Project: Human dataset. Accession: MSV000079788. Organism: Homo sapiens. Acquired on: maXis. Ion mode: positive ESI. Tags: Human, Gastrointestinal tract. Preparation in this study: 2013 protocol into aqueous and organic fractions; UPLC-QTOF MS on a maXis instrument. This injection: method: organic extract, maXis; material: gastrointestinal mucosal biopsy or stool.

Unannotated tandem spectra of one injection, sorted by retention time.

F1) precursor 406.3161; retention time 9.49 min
91.0562 4
98.9796 7
124.9957 13
167.0281 5
184.0666 100
184.9777 5
185.0714 8
199.0148 6
264.2593 72
265.2661 14
360.3138 7
406.3136 9

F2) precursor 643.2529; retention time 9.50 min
173.1180 2
184.0646 3
196.0506 2
217.0843 2
273.2005 2
280.8726 2
393.1468 2
559.4560 2
567.2404 2
573.1924 2
600.5657 2
622.2708 2
623.2775 4
643.2529 100

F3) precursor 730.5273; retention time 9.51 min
149.1256 15
184.0614 74
247.2282 15
294.2995 24
307.2820 16
338.2532 28
339.2674 100
340.2668 18
392.2644 43
589.5236 25
590.5204 18
591.5358 29
621.2719 21
727.4332 16

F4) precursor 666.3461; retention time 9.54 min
109.9126 19
161.0942 18
184.0704 19
216.1397 15
264.2592 14
279.2240 14
308.1914 15
420.7356 15
538.0904 15
621.2941 100
622.0117 51
622.2907 48
623.0250 32
623.2935 17

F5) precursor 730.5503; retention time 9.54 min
155.0028 18
184.0670 100
265.2457 16
294.3069 24
295.3084 14
307.2892 25
337.2633 33
339.2768 87
340.2802 57
341.2994 13
392.2760 26
580.8628 12
591.5571 14
592.5656 15

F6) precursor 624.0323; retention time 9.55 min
477.9879 6
540.0050 13
558.0145 4
622.0285 100

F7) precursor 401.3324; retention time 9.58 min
116.9684 27
117.9571 48
131.9725 25
133.0987 33
171.1094 26
172.1301 24
173.1252 28
175.1050 44
184.0702 28
189.1241 23
247.2327 22
365.3065 23
383.3241 46
401.3356 100

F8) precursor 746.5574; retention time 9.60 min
111.1156 7
124.9946 7
184.0687 100
247.2428 8
265.2437 9
267.2576 11
308.2918 11
603.5197 25
605.5355 61
606.5413 22
607.5464 13
607.6036 7
623.0592 7
664.0298 13

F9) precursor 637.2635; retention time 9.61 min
147.1062 9
189.1536 6
239.0313 11
337.0024 41
338.0051 8
393.0607 40
394.0623 7
469.0870 9
525.1449 39
526.1481 9
581.2059 100
582.2083 36
583.2147 10
637.2634 28

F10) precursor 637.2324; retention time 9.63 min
147.0992 11
239.0177 6
336.9844 38
337.9869 5
393.0409 36
394.0433 6
469.0624 8
525.1189 40
526.1212 11
581.1758 100
582.1785 29
583.1808 5
637.2305 31

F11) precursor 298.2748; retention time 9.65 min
102.0788 11
116.0934 5
117.9461 6
132.0936 6
134.0932 6
159.0963 5
163.8369 5
186.1651 5
193.9800 6
228.7996 6
236.8639 6
239.2037 6
281.2799 6
298.2754 100

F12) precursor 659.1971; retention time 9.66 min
336.9769 1
391.1092 2
393.0314 1
394.0324 1
395.0406 1
469.0600 1
526.1111 1
581.1586 1
582.1624 3
583.1662 3
637.2135 1
638.2177 1
639.2232 2
659.1970 100

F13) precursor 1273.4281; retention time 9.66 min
581.1630 31
582.1663 9
637.2191 100
638.2207 32
639.2235 7

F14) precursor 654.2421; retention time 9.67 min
147.0965 5
336.9769 14
393.0310 22
525.1068 28
526.1106 9
581.1622 100
582.1650 35
583.1676 9
637.2167 66
638.2197 24
639.2198 6

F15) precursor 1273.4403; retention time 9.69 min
525.1131 4
581.1689 39
582.1711 11
637.2249 100
638.2270 31
639.2288 7

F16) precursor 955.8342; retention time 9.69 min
393.0352 7
525.1124 11
581.1686 70
582.1707 20
583.1722 4
637.2238 100
638.2264 33
639.2295 8

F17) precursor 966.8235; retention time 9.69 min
393.0361 6
525.1128 9
581.1677 62
582.1699 19
583.1727 6
637.2230 100
638.2253 45
639.2268 9
659.2025 90
660.2036 35
661.2092 8

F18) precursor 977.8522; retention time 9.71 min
637.2487 16
638.2505 5
659.2288 100
659.3085 4
660.2312 36
661.2312 8

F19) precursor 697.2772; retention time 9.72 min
393.0511 4
525.1339 7
581.1900 13
637.2479 10
638.2544 5
659.2285 100
660.2321 25

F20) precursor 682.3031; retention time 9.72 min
147.0999 13
149.0845 16
336.9933 17
393.0517 40
394.0534 27
525.1340 16
526.1338 22
581.1923 59
582.1935 100
582.2923 16
583.1976 27
637.2452 32
638.2510 74
639.2521 25

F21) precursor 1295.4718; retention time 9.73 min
637.2474 15
638.2488 8
659.2274 100
659.7286 5
660.2333 44
661.2408 8
977.8727 6

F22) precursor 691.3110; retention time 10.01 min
123.0794 7
184.0745 10
222.1576 9
227.2138 7
259.0786 8
285.2094 8
474.0841 8
503.4184 9
539.9980 10
561.4174 9
649.9968 8
689.3504 9
689.4756 9
691.3123 100

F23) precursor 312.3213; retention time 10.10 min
102.0891 9
104.0499 8
110.0735 8
115.9603 9
130.9770 9
148.0835 12
150.0760 8
159.0832 11
190.1002 8
199.0219 10
199.1004 8
207.1057 10
229.1430 10
312.3224 100

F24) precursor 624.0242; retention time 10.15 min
477.9800 4
539.9968 12
622.0203 100

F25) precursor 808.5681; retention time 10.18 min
146.9796 96
184.0695 100
605.5416 19
606.5426 14
625.5042 40
626.5108 20
626.5683 25
627.5198 33
627.5746 15
749.4944 42
750.4948 22
750.5576 27
751.5114 21
808.5686 43

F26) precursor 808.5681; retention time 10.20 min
146.9794 68
184.0693 100
603.5256 17
605.5398 23
625.5021 31
626.5092 11
626.5781 19
627.5174 30
749.4912 28
750.4938 10
750.5627 20
751.5051 28
751.5684 10
808.5699 51

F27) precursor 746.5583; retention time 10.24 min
87.8820 7
91.0253 8
123.1196 7
184.0694 100
215.1534 8
265.2463 9
301.1321 8
341.2985 12
342.3012 9
473.1042 8
603.5132 15
605.5381 48
606.5413 41
607.5510 13

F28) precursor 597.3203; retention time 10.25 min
144.0730 8
167.0443 8
173.0813 7
175.1481 7
184.0696 28
271.2155 7
286.1367 8
294.1504 14
322.1861 8
362.1575 8
435.3081 11
595.3614 13
595.4061 9
597.3189 100

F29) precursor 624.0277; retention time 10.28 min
477.9848 5
540.0018 12
558.0128 4
622.0248 100

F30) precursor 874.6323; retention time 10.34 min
149.1308 18
184.0687 100
215.1229 12
265.2610 12
339.2814 21
349.3408 13
352.2734 21
422.0737 11
465.0871 11
687.6158 17
688.6098 19
689.6293 87
690.6290 24
691.6393 11

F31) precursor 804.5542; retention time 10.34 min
184.0688 100
185.0713 12
186.0755 9
281.0597 9
341.2966 14
361.2527 7
389.2122 7
605.5327 16
606.5369 10
619.5480 21
620.5837 9
661.5963 13
662.5935 15
665.5770 7

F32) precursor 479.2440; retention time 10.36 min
139.9960 9
184.0599 9
220.0368 10
231.0467 9
242.0656 9
251.9526 9
260.1457 9
264.2591 9
313.7555 10
339.2721 10
372.7485 10
436.2805 9
438.2799 9
479.2425 100

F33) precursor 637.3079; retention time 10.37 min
147.1062 19
165.0224 77
184.0671 18
241.0503 58
297.1087 36
332.8458 15
337.0073 15
353.1705 100
354.1719 22
525.1899 22
526.1614 15
581.2489 78
582.2495 32
637.3056 87

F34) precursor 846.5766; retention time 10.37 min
137.1240 8
184.0641 88
185.0659 11
204.0731 10
246.0708 9
265.2348 9
339.2702 10
397.3491 11
398.3495 12
659.5658 17
661.5779 100
662.5873 42
663.5835 22
844.4055 8

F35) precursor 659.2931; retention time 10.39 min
138.0499 2
166.1158 2
171.9769 2
184.0676 6
204.0725 2
237.0980 2
264.2527 2
265.2547 2
293.3446 2
353.1693 2
354.1830 3
559.4126 2
583.2653 2
659.2913 100

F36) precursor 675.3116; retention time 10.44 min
158.9605 3
184.0697 10
236.1220 4
241.1054 3
311.1318 4
315.8951 3
367.2003 7
407.1843 5
408.1883 7
607.8766 3
643.2813 10
643.3245 4
655.3211 5
675.3121 100

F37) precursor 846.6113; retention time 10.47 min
95.0863 12
121.0998 8
135.1148 9
184.0710 100
185.0751 16
204.0798 8
247.2411 12
265.2476 12
352.2785 11
659.5887 19
660.5946 12
661.6076 93
662.6080 59
663.6130 20

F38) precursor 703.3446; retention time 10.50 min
184.0709 100
185.0749 15
285.1273 13
339.2893 47
393.1749 53
394.2576 14
414.2025 16
427.3191 13
439.1331 75
439.3517 13
440.1353 32
442.4403 13
595.4055 13
703.3378 44

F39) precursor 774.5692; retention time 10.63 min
124.9990 7
140.0638 8
184.0659 100
184.0979 9
185.0693 19
339.2721 23
340.2729 12
341.2896 7
591.5488 7
633.5586 37
634.5590 30
729.2164 12
734.2360 8
772.5928 14

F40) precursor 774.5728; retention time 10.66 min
120.1056 5
124.9992 8
184.0666 100
185.0742 7
247.2291 5
265.2422 6
293.2013 4
339.2724 9
605.5367 5
632.5523 5
632.6072 5
633.5572 29
634.5630 15
635.5658 5

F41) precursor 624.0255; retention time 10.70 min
393.9651 4
477.9818 6
539.9987 15
558.0082 4
622.0219 100

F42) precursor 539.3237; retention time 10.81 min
123.1125 8
135.1140 8
163.0880 7
185.0784 8
213.1492 8
217.1495 8
227.9695 8
257.2422 10
283.9352 9
294.1509 8
344.1953 8
376.0586 9
530.2591 8
539.3228 100

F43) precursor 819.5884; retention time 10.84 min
184.0722 100
185.0759 11
186.0760 5
633.5786 25
634.5833 15

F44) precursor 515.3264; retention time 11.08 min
123.1147 7
155.0983 8
197.0366 15
217.8560 8
234.0755 9
291.0771 29
308.7486 8
314.0980 8
347.1372 79
348.1405 37
403.2011 100
404.2032 42
459.2630 37
475.1713 7

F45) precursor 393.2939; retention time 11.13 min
109.1025 13
125.0008 17
131.0030 13
149.0233 100
150.0365 11
167.0322 9
184.0713 100
184.9831 11
185.0778 12
236.2311 21
264.2675 45
265.2695 16
271.1143 10
393.2922 10

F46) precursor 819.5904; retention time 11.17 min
184.0724 100
185.0752 12
186.0766 6
633.5783 32
634.5814 22
635.5859 5

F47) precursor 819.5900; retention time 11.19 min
184.0727 100
185.0756 13
186.0778 5
633.5782 31
634.5840 17
635.5866 4

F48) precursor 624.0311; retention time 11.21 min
477.9863 8
540.0038 13
622.0284 100

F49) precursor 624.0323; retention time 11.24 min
477.9879 5
540.0044 12
558.0153 4
622.0287 100

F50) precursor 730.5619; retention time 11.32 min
184.0721 100
185.0743 15
186.2379 5
198.8776 5
214.1198 5
294.3125 5
305.2831 6
307.2929 5
337.2722 8
339.2422 6
339.2849 39
340.2924 13
392.2932 13
591.5663 9

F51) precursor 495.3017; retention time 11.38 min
137.1328 11
145.0225 9
158.9980 9
163.0006 8
184.0715 17
214.1273 11
241.0659 10
252.9395 10
281.9482 9
284.9333 9
313.1642 10
479.1657 8
483.2515 9
495.3006 100

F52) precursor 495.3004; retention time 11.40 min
117.0667 8
184.0759 20
186.1116 9
230.9400 9
231.0004 9
240.0758 9
256.0724 8
264.9590 9
308.0106 9
362.6604 8
367.8040 9
446.3219 8
471.9777 8
495.3028 100

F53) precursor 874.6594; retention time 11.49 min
125.1294 8
184.0734 100
185.0798 11
265.2477 9
339.3009 9
352.2889 12
425.3980 8
473.1933 10
505.3677 8
687.6317 23
688.6362 13
689.6475 46
690.6523 35
691.6621 9

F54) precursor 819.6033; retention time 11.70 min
184.0749 100
185.0777 9
633.5880 37
634.5912 22
635.5939 5

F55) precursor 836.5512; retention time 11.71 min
146.9826 11
184.0744 100
208.0025 18
341.3087 14
354.3064 12
385.2813 14
395.3110 12
577.5266 30
578.5184 11
651.5390 69
652.5447 34
653.5512 32
655.6315 12
777.6076 12

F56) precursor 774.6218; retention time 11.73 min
184.0751 100
631.5729 5
632.5714 4
633.5859 18
634.5901 11

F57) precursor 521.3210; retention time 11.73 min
66.0863 13
184.0743 15
197.1354 10
217.0828 9
221.9895 10
265.2787 10
273.7138 10
319.1823 10
393.9033 9
406.8654 10
418.6575 13
419.2278 9
506.3869 12
521.3207 100

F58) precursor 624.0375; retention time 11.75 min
477.9907 5
540.0087 11
622.0338 100

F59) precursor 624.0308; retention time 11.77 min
477.9876 6
540.0043 13
558.0137 5
622.0281 100

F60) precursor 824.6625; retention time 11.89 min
54.9020 5
125.0002 12
184.0756 100
185.0816 15
211.1056 5
313.0757 5
341.3089 7
363.7554 5
397.3699 7
641.5973 5
683.5999 10
684.6097 5
685.6161 12
824.6623 10

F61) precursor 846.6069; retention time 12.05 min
124.9950 10
184.0706 100
185.0688 13
265.2469 23
321.3104 10
339.2871 13
352.2799 23
410.3567 13
659.5855 85
660.5867 33
661.6006 93
662.6075 42
663.6029 14
787.5443 13

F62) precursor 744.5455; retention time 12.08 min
123.1142 9
124.9995 7
184.0717 100
263.2309 7
265.2470 10
325.1555 6
339.2827 9
601.5172 9
602.5065 7
603.5288 31
604.5352 10
605.5444 31
606.5504 25
616.4802 5

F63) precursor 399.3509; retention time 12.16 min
115.9667 15
116.9718 14
117.9618 19
119.9548 17
125.0003 32
126.9649 16
128.9627 12
131.9756 16
159.9739 14
184.0754 100
250.2582 14
264.2710 70
265.2811 12
354.3748 13

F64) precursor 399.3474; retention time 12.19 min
115.9636 15
125.0000 9
131.9783 11
176.9905 7
184.0725 100
185.0756 8
191.0003 9
213.0458 7
248.9757 7
250.2523 10
264.2679 81
265.2724 19
373.9648 6
375.9593 11

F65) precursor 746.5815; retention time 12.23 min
109.1035 6
184.0756 100
185.0768 7
247.2448 6
263.2412 8
265.2556 7
267.2670 6
339.2918 7
602.5271 8
603.5454 33
604.5422 28
604.5944 5
605.5607 42
606.5585 23

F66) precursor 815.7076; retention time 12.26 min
184.0751 100
185.0779 10
208.0003 9
629.5543 12
630.5607 7
631.5719 4
633.5855 6

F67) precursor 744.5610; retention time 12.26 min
109.1029 16
184.0746 100
185.0781 17
264.2455 13
265.2541 11
313.2671 11
341.3086 36
601.5294 23
601.6181 12
602.5195 17
603.5385 73
604.5445 20
605.5572 87
606.5574 15

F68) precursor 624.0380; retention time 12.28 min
477.9911 6
540.0096 13
558.0186 4
622.0344 100

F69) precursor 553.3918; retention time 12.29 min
120.9704 5
189.0004 5
191.1371 6
195.1102 8
221.1446 5
250.1810 6
263.1960 10
291.2697 6
313.1828 100
314.1857 35
377.2580 6
437.3522 5
551.3568 8
553.3923 49

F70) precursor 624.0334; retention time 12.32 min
477.9890 5
540.0057 11
622.0305 100

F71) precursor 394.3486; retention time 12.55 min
120.0896 5
125.0012 7
133.0939 6
134.0972 11
135.1032 5
149.0244 13
155.0883 7
169.0306 5
184.0765 30
199.0432 5
219.1493 7
249.0363 5
331.1681 5
394.3527 100

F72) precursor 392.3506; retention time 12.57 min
114.0990 23
121.1063 21
134.0986 100
149.0291 75
159.0013 23
167.0668 21
184.0765 50
236.2417 20
264.2772 21
265.3275 20
287.2390 20
353.2291 20
374.7718 22
390.3431 23

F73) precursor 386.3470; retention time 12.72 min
124.1109 8
126.0941 9
149.0581 11
149.1333 11
184.0792 14
233.1125 11
236.2429 10
244.1756 11
261.2496 8
313.2256 9
343.1387 10
370.3162 11
370.3689 11
386.3452 100

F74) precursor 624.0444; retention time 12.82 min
477.9967 6
540.0145 14
558.0258 5
622.0403 100

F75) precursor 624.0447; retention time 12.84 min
477.9971 5
540.0151 13
558.0257 4
622.0408 100

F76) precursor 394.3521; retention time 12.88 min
126.9892 11
134.0977 23
148.0922 15
156.1775 10
164.0726 10
171.0296 10
175.1037 11
184.0732 11
213.1387 13
283.2177 13
307.2718 10
322.2572 17
378.3166 10
394.3535 100

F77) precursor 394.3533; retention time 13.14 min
134.0970 18
146.0795 11
147.0420 12
153.0289 9
158.9648 11
170.0279 10
213.0609 10
221.1206 10
259.1929 11
290.0429 10
307.1155 10
349.2373 16
392.3246 9
394.3529 100

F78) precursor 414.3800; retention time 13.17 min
113.0707 10
116.0535 9
118.9754 8
131.0149 8
172.1105 10
184.8907 9
226.8803 8
231.1640 11
233.1599 13
249.0567 10
281.0814 9
394.7935 10
412.3647 10
414.3806 100

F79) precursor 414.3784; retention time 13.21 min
139.8974 18
150.0316 12
159.0777 16
163.0865 15
165.1108 12
165.1415 13
173.1839 17
184.0914 13
205.1680 12
206.1743 12
279.1849 20
323.1738 14
412.3652 13
414.3800 100

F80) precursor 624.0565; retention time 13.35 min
393.9855 5
476.0127 6
478.0070 7
540.0257 15
558.0358 5
622.0522 100

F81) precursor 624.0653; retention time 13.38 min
478.0135 6
540.0330 15
558.0443 4
622.0605 100

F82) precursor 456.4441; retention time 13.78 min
105.0752 9
159.1264 9
173.0232 7
184.8960 8
231.0700 7
287.1803 9
313.2189 9
321.1204 7
340.3416 7
413.1905 10
431.2887 9
431.6892 8
440.4102 17
456.4459 100

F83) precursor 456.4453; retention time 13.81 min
150.1004 6
162.1647 7
188.0898 7
210.0763 8
286.2139 7
300.6953 6
338.2923 6
357.3120 6
376.8443 6
393.4698 7
417.0578 6
425.4131 8
442.4352 6
456.4436 100

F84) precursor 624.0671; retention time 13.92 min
393.9912 7
456.0119 4
478.0168 8
540.0345 16
558.0458 6
622.0625 100
624.0658 4

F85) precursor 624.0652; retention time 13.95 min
393.9883 7
456.0108 5
478.0138 7
540.0330 16
541.0366 4
558.0474 6
622.0611 100
624.0631 5

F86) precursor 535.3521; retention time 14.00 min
176.0129 10
181.1529 15
233.0365 13
319.0801 11
320.1178 13
327.2776 12
336.8184 11
380.1678 13
389.1384 10
414.4409 12
454.8101 10
477.2912 11
532.8809 11
535.3495 100

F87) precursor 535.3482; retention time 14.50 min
172.1519 10
254.2921 8
277.2267 11
287.1224 10
301.1514 11
301.2480 10
324.2237 14
441.2071 8
463.2547 10
464.2136 10
494.3550 12
532.5125 9
533.4212 18
535.3498 100

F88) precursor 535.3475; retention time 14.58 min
156.0833 8
210.1960 8
241.0486 8
255.0477 8
315.1685 8
318.7997 7
328.3862 7
359.2287 7
409.1928 9
532.4379 11
532.5139 9
533.3320 7
533.4390 7
535.3460 100

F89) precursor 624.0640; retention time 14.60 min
351.9745 5
413.9955 5
456.0067 5
458.0034 4
476.0178 7
478.0106 7
540.0347 15
558.0402 5
622.0588 100

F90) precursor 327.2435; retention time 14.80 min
90.9987 13
182.9046 11
184.2135 12
187.2328 11
190.0421 11
204.8717 14
215.8993 16
223.8841 11
232.8717 11
233.9062 15
238.8859 11
253.1613 12
261.9042 11
327.2396 100

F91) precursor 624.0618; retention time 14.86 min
393.9873 6
456.0040 5
478.0126 9
540.0330 13
558.0428 7
622.0571 100
624.0688 4
